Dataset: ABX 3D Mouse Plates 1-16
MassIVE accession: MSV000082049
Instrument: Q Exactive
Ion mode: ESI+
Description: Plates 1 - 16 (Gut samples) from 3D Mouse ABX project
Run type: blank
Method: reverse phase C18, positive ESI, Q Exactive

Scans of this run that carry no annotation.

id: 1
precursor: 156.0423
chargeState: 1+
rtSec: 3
Mz: [53.9397, 72.9375, 74.0968, 86.9734, 88.9526, 90.9478, 105.9552, 108.9585, 113.9639, 115.9644, 123.9658, 126.9556, 130.0634, 131.9745, 132.9589, 133.9500, 144.9666, 151.9606, 156.0424]
intensity: [162, 359, 201, 19, 23, 174, 19, 49, 423, 32, 25, 133, 133, 334, 80, 50, 144, 85, 999]

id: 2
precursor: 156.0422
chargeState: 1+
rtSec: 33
Mz: [53.9396, 72.9375, 74.0968, 90.9479, 108.9585, 113.9639, 115.9641, 126.9552, 130.0632, 131.9744, 132.9590, 133.9502, 144.9664, 151.9612, 156.0423]
intensity: [105, 277, 184, 135, 20, 480, 54, 89, 136, 281, 53, 60, 73, 22, 999]

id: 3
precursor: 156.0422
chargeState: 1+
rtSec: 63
Mz: [53.9397, 72.9375, 74.0968, 86.9732, 88.9526, 90.9479, 102.9487, 108.9583, 113.9638, 114.9486, 114.9645, 115.9642, 123.9660, 126.9558, 130.0631, 131.9745, 132.9589, 133.9504, 144.9663, 151.9611, 156.0424]
intensity: [77, 150, 185, 15, 14, 92, 15, 39, 260, 15, 12, 43, 23, 77, 127, 174, 58, 45, 78, 18, 999]

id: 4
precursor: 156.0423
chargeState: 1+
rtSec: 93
Mz: [53.9396, 72.9376, 74.0968, 74.9378, 86.9734, 88.9523, 90.9478, 102.9484, 108.9583, 113.9640, 114.9653, 115.9643, 126.9553, 130.0633, 131.9744, 132.9590, 133.9503, 133.9741, 144.9660, 149.9837, 151.9607, 156.0424]
intensity: [81, 151, 131, 11, 13, 11, 77, 15, 21, 267, 11, 18, 84, 142, 168, 26, 14, 12, 67, 16, 40, 999]

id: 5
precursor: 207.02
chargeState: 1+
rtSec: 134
Mz: [115.9643, 133.9749, 184.0022]
intensity: [999, 544, 125]

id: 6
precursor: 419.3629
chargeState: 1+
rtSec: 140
Mz: [81.0703, 91.0545, 95.0856, 105.0702, 117.0701, 120.0808, 131.0857, 143.0855, 145.1014, 157.1010, 355.3028, 384.3271, 385.3285, 401.3521, 419.3620]
intensity: [44, 45, 78, 999, 458, 41, 468, 60, 139, 42, 143, 919, 74, 218, 56]

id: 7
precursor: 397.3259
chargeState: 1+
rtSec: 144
Mz: [370.7536, 379.3149, 380.3181, 397.3269]
intensity: [44, 999, 172, 277]

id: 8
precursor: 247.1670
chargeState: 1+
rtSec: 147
Mz: [124.0873, 208.8834, 226.8942, 236.8784]
intensity: [999, 222, 338, 40]

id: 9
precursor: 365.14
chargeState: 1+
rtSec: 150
Mz: [160.0703, 222.2800, 225.8596, 343.1585, 360.8411, 365.1374]
intensity: [67, 83, 72, 128, 66, 999]

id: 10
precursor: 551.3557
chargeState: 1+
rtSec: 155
Mz: [52.9757, 66.0635, 74.0737, 178.1377, 183.8189, 345.7836, 551.3561]
intensity: [52, 56, 60, 70, 62, 70, 999]

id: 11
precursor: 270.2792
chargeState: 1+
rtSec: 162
Mz: [57.0705, 71.0860, 99.0803, 158.1542, 270.2798]
intensity: [266, 320, 34, 351, 999]

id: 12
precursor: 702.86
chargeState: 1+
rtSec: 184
Mz: [90.9768, 158.9644, 226.9521, 362.9277]
intensity: [432, 489, 999, 135]

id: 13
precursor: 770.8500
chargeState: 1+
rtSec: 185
Mz: [90.9769, 158.9644, 226.9519, 362.9282, 430.9133]
intensity: [355, 486, 999, 126, 83]

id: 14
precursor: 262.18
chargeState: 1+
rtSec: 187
Mz: [57.0704, 58.0657, 262.1806]
intensity: [49, 257, 999]

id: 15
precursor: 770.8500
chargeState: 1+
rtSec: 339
Mz: [61.9637, 90.9766, 158.9650, 170.0435, 226.9518, 362.9277, 382.8436, 443.1447, 694.0998]
intensity: [59, 546, 481, 68, 999, 105, 74, 73, 75]

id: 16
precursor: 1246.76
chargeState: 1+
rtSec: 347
Mz: [90.9768, 158.9643, 226.9520, 362.9269, 430.9136]
intensity: [306, 320, 999, 164, 102]

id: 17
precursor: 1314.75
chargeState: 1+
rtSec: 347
Mz: [90.9768, 158.9642, 226.9519, 362.9268, 430.9151]
intensity: [323, 397, 999, 166, 79]

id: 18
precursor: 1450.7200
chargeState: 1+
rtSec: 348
Mz: [90.9768, 158.9644, 226.9518, 362.9270, 430.9145]
intensity: [280, 353, 999, 176, 99]

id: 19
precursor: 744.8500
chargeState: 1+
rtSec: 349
Mz: [64.9778, 90.9767, 158.9638, 200.9524, 226.9518, 336.9272, 404.9164]
intensity: [404, 59, 53, 999, 63, 233, 75]

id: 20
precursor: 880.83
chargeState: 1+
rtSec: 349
Mz: [64.9778, 90.9767, 158.9643, 200.9524, 226.9517, 336.9275, 404.9161, 472.9026]
intensity: [355, 200, 144, 999, 157, 347, 84, 61]

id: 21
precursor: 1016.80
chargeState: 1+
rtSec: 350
Mz: [64.9778, 90.9766, 158.9641, 200.9525, 226.9515, 336.9278, 404.9162, 472.9017]
intensity: [232, 246, 182, 999, 279, 307, 100, 113]

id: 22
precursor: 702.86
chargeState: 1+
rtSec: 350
Mz: [90.9767, 158.9643, 226.9519, 294.9385, 362.9268]
intensity: [471, 496, 999, 47, 149]

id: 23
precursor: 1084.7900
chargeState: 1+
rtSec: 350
Mz: [64.9779, 90.9765, 158.9642, 200.9526, 226.9527, 336.9277, 404.9166, 472.9030]
intensity: [228, 276, 246, 999, 321, 268, 78, 77]

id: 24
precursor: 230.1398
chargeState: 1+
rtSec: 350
Mz: [58.0657, 107.0608, 148.0872, 149.0712, 149.0819, 172.0874, 189.1138, 190.0970, 213.1142, 230.1408]
intensity: [60, 14, 270, 37, 13, 18, 159, 15, 13, 999]

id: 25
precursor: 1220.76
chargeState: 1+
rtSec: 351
Mz: [64.9778, 74.1003, 90.9768, 149.1179, 158.9643, 185.8398, 196.8874, 200.9524, 226.9520, 336.9281, 432.1703, 521.7919, 805.2115]
intensity: [118, 48, 391, 64, 382, 64, 69, 999, 301, 139, 66, 66, 66]

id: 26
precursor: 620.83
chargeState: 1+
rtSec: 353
Mz: [64.9778, 90.9768, 148.8981, 193.1956, 236.9072, 280.8953, 289.7272, 304.0493, 501.4102]
intensity: [999, 105, 59, 59, 77, 554, 65, 61, 63]

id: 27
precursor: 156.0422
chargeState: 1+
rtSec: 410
Mz: [53.9397, 72.9375, 73.9379, 74.0968, 90.9478, 102.9483, 108.9585, 113.9639, 114.9483, 114.9651, 115.9641, 126.9553, 130.0631, 131.9744, 132.9586, 133.9505, 133.9749, 141.9594, 144.9663, 149.9850, 151.9608, 156.0424]
intensity: [116, 659, 46, 115, 385, 48, 112, 999, 42, 65, 73, 91, 107, 646, 110, 56, 42, 56, 88, 55, 46, 631]

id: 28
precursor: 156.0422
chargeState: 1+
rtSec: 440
Mz: [53.9396, 72.9375, 74.0968, 90.9478, 108.9586, 113.9639, 115.9642, 126.9557, 130.0634, 131.9744, 132.9592, 144.9666, 156.0424]
intensity: [73, 632, 156, 365, 108, 919, 88, 80, 171, 684, 81, 87, 999]

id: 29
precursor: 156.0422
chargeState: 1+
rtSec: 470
Mz: [53.9395, 72.9375, 74.0967, 90.9477, 108.9586, 113.9638, 114.9651, 115.9641, 126.9557, 130.0631, 131.9744, 132.9588, 132.9762, 133.9501, 144.9664, 156.0423]
intensity: [52, 380, 183, 241, 52, 593, 26, 65, 85, 152, 467, 66, 27, 46, 56, 999]

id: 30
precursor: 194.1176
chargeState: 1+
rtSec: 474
Mz: [58.0657, 107.0491, 135.0441, 188.9245, 194.1178]
intensity: [183, 31, 620, 60, 999]

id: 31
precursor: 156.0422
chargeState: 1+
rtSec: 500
Mz: [53.9396, 72.9375, 74.0968, 90.9478, 108.9583, 113.9638, 115.9637, 126.9555, 130.0631, 131.9745, 132.9589, 133.9502, 133.9741, 144.9661, 156.0423]
intensity: [84, 318, 169, 191, 47, 460, 41, 45, 139, 318, 51, 24, 20, 42, 999]

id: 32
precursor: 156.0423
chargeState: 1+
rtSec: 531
Mz: [53.9396, 72.9375, 74.0968, 90.9478, 108.9583, 113.9638, 115.9642, 126.9555, 130.0632, 131.9744, 132.9588, 132.9775, 144.9658, 151.9610, 156.0424]
intensity: [51, 266, 152, 134, 41, 427, 50, 54, 103, 264, 60, 22, 49, 23, 999]

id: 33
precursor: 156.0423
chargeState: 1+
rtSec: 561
Mz: [53.9395, 72.9375, 74.0968, 90.9478, 96.9687, 102.9482, 108.9584, 112.0522, 113.9638, 115.9642, 126.9551, 130.0632, 131.9743, 132.9590, 132.9753, 133.9501, 144.9660, 156.0423]
intensity: [58, 210, 208, 130, 14, 16, 18, 12, 288, 23, 39, 129, 241, 52, 12, 14, 36, 999]

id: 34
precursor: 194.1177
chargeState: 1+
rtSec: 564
Mz: [58.0656, 107.0493, 135.0442, 136.0479, 194.1179]
intensity: [215, 45, 573, 27, 999]

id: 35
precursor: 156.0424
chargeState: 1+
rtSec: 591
Mz: [72.9375, 74.0968, 74.9380, 90.9478, 108.9587, 113.9639, 114.9648, 115.9643, 130.0633, 131.9744, 156.0423]
intensity: [634, 159, 44, 360, 104, 902, 49, 81, 137, 684, 999]

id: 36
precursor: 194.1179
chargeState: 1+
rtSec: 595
Mz: [58.0656, 107.0495, 135.0442, 194.1178]
intensity: [191, 50, 687, 999]

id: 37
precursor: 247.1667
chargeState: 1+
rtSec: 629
Mz: [124.0871, 208.8838, 226.8942]
intensity: [999, 179, 300]

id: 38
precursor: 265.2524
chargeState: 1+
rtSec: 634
Mz: [54.0463, 55.0548, 57.0705, 67.0545, 69.0704, 75.1101, 79.0543, 81.0701, 83.0858, 93.0698, 95.0853, 97.1014, 104.1358, 109.1015, 121.1011, 123.1165, 135.1169, 139.1112, 149.1329, 247.2429, 265.2532]
intensity: [83, 71, 148, 101, 377, 74, 72, 335, 183, 91, 234, 335, 82, 284, 270, 106, 173, 68, 115, 316, 999]

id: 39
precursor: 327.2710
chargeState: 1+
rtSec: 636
Mz: [77.0058, 95.0160, 113.0266, 310.3112, 327.2730]
intensity: [69, 999, 41, 131, 188]

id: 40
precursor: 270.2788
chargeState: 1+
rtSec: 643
Mz: [57.0704, 71.0859, 158.1543, 270.2791]
intensity: [297, 326, 362, 999]

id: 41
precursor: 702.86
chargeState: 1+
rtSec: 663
Mz: [90.9767, 158.9645, 226.9521, 294.9375, 346.3785, 362.9282, 581.6590]
intensity: [493, 529, 999, 53, 43, 133, 41]

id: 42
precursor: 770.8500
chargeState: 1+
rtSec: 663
Mz: [90.9768, 158.9644, 226.9519, 294.9413, 322.6911, 335.2239, 362.9283, 413.9370, 430.9141, 559.9346]
intensity: [424, 514, 999, 54, 46, 47, 229, 50, 63, 57]

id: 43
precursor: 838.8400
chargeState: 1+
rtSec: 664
Mz: [70.8778, 90.9768, 94.9421, 158.9647, 161.0343, 210.8318, 226.9521, 362.9271, 526.1438, 625.6272]
intensity: [50, 447, 51, 509, 59, 60, 999, 123, 61, 65]

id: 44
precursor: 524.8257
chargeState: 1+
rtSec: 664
Mz: [65.9165, 79.9858, 184.8893, 233.0840, 252.8769, 320.8642, 337.1134]
intensity: [51, 46, 999, 55, 686, 407, 59]

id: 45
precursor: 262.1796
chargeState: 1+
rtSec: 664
Mz: [57.0701, 58.0656, 120.8714, 262.1802]
intensity: [31, 178, 28, 999]

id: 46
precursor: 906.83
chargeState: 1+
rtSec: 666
Mz: [72.0623, 90.9767, 92.0196, 146.8483, 158.9642, 226.9521, 227.9548, 241.2911, 362.9278, 430.9152, 699.5779]
intensity: [50, 428, 49, 49, 385, 999, 60, 53, 116, 95, 68]

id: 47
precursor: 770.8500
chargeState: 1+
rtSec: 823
Mz: [90.9767, 158.9643, 226.9520, 362.9284]
intensity: [480, 479, 999, 118]

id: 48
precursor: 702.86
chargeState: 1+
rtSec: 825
Mz: [90.9768, 158.9644, 226.9519, 362.9269]
intensity: [470, 567, 999, 155]

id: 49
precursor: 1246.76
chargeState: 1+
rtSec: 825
Mz: [50.0186, 61.0195, 81.9003, 90.9768, 112.0657, 158.9646, 159.8326, 214.0284, 226.9520, 269.8250, 292.1037, 372.8427, 1186.5087, 1202.3295]
intensity: [53, 61, 66, 278, 67, 165, 70, 74, 999, 70, 69, 68, 83, 81]

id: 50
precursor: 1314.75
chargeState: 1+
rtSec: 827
Mz: [90.9768, 158.9644, 226.9519, 362.9262, 430.9156]
intensity: [300, 340, 999, 165, 112]

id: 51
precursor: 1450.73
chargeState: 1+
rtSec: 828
Mz: [90.9768, 158.9644, 226.9521, 294.9372, 362.9276, 430.9122]
intensity: [361, 337, 999, 42, 116, 101]

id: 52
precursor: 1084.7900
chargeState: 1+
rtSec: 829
Mz: [64.9778, 90.9767, 158.9644, 200.9525, 226.9524, 336.9272, 404.9159, 472.9037]
intensity: [201, 219, 131, 999, 263, 208, 119, 107]

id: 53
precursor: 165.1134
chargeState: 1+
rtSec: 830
Mz: [59.0609, 66.0342, 72.9375, 83.0606, 90.9478, 107.0605, 113.9639, 115.9643, 116.9721, 123.0918, 124.0871, 125.0713, 125.0823, 131.9744, 133.9745, 148.0871, 149.0826, 165.1138]
intensity: [46, 59, 76, 440, 42, 821, 155, 144, 52, 64, 667, 73, 288, 108, 64, 999, 59, 753]

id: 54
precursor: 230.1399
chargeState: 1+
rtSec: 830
Mz: [58.0656, 107.0606, 148.0872, 149.0711, 149.0818, 172.0876, 189.1137, 190.0973, 213.1144, 230.1409]
intensity: [14, 26, 281, 39, 14, 15, 229, 17, 15, 999]

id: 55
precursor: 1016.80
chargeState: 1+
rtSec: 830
Mz: [64.9779, 90.9768, 158.9640, 200.9524, 226.9514, 336.9282, 404.9135, 472.9012]
intensity: [311, 221, 191, 999, 246, 279, 77, 100]

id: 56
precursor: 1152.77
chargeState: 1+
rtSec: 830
Mz: [64.9778, 90.9768, 158.9637, 200.9525, 226.9514, 336.9285, 1108.3678]
intensity: [284, 298, 276, 999, 277, 311, 50]

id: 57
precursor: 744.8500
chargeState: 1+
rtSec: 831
Mz: [64.9779, 90.9769, 158.9644, 200.9525, 226.9522, 336.9276, 404.9156]
intensity: [560, 73, 71, 999, 61, 334, 70]

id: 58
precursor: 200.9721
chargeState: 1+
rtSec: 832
Mz: [64.9779, 90.9767, 99.8981, 117.9594, 128.1437, 132.9589, 155.9747, 156.9832, 177.9564, 200.9737]
intensity: [999, 716, 41, 65, 57, 71, 333, 74, 250, 52]

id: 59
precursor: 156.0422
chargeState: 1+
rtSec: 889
Mz: [53.9396, 72.9375, 74.0967, 90.9478, 108.9585, 113.9638, 114.9484, 114.9665, 115.9643, 126.9558, 130.0628, 131.9744, 132.9590, 132.9769, 133.9502, 133.9746, 141.9588, 144.9664, 149.9848, 151.9605, 156.0424]
intensity: [109, 749, 141, 374, 140, 999, 48, 60, 102, 92, 91, 767, 148, 44, 48, 51, 47, 69, 50, 52, 693]

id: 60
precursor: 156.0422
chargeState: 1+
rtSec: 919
Mz: [53.9396, 72.9375, 74.0967, 90.9478, 108.9585, 113.9639, 115.9641, 130.0629, 131.9744, 132.9590, 133.9747, 144.9662, 149.9849, 156.0423]
intensity: [51, 478, 200, 203, 67, 644, 67, 139, 439, 70, 37, 62, 47, 999]

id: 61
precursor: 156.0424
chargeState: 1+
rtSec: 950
Mz: [53.9396, 72.9375, 74.0969, 90.9479, 108.9586, 113.9639, 114.9665, 115.9644, 126.9554, 130.0633, 131.9745, 132.9592, 144.9663, 156.0425]
intensity: [56, 379, 198, 209, 51, 513, 24, 67, 56, 166, 336, 72, 46, 999]
